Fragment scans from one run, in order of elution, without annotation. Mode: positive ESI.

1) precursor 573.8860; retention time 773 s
mz,intensity
144.077,100
133.087,84
166.090,73
89.060,47
177.113,36
188.103,33
210.118,29
421.245,16
569.316,14
377.213,14
221.140,13
333.188,13
122.066,8
525.289,8

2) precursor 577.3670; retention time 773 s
mz,intensity
577.385,100
576.884,98
576.383,3
577.432,1
577.036,1

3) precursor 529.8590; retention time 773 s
mz,intensity
133.084,100
525.292,100
177.116,97
89.064,97
188.103,79
166.088,70
89.058,69
177.106,66
144.083,58
133.093,53
377.217,48
447.300,47
525.276,46
441.317,45

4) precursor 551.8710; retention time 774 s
mz,intensity
133.086,100
144.077,96
166.088,66
177.113,40
89.058,31
421.241,30
377.215,29
188.103,22
221.136,17
210.118,17
89.064,16
333.197,16
525.285,13
188.112,12

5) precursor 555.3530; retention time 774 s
mz,intensity
555.373,100
554.871,80
554.362,2
554.384,1

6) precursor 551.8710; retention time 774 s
mz,intensity
144.077,100
133.086,89
89.060,70
166.091,57
188.103,36
177.113,36
377.214,16
221.139,10
525.287,9
71.087,9
333.198,8
421.240,8
232.130,8
525.305,7

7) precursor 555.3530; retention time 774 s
mz,intensity
515.279,100

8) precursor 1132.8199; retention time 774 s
mz,intensity
795.324,100
577.885,53
783.253,42
762.114,41
924.619,32
747.151,31
1049.689,31

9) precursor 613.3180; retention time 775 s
mz,intensity
554.371,100
554.869,79
554.349,31
555.359,27
149.135,25
318.189,23
280.182,20
315.117,20
365.165,19
321.038,18
568.396,18
595.382,18
257.252,17
296.171,17

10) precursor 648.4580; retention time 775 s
mz,intensity
321.216,100
117.099,98
532.366,97
532.870,89
117.090,72
59.050,65
108.090,59
303.192,52
532.844,43
213.132,40
108.083,38
112.122,36
279.176,35
407.326,35

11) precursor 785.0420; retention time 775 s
mz,intensity
215.157,100
97.106,49
244.159,43
785.048,41
678.461,39
710.941,37
186.125,37
186.118,35
532.357,31
264.206,31
546.350,31
113.068,25
375.219,24
767.002,24

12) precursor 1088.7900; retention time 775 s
mz,intensity
743.430,100
1004.343,93
584.874,80
621.369,80
980.612,80
1059.973,70
623.355,67
911.589,67
966.473,67
1074.014,67
1075.020,67
333.214,63
417.893,63
1019.498,63

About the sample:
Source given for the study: cover crops
Preparation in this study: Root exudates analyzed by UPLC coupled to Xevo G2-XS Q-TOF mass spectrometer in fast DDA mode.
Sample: material: root exudate
Data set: CoverCrop RootExudates LCMS/MS DDA
Keywords: cover crops
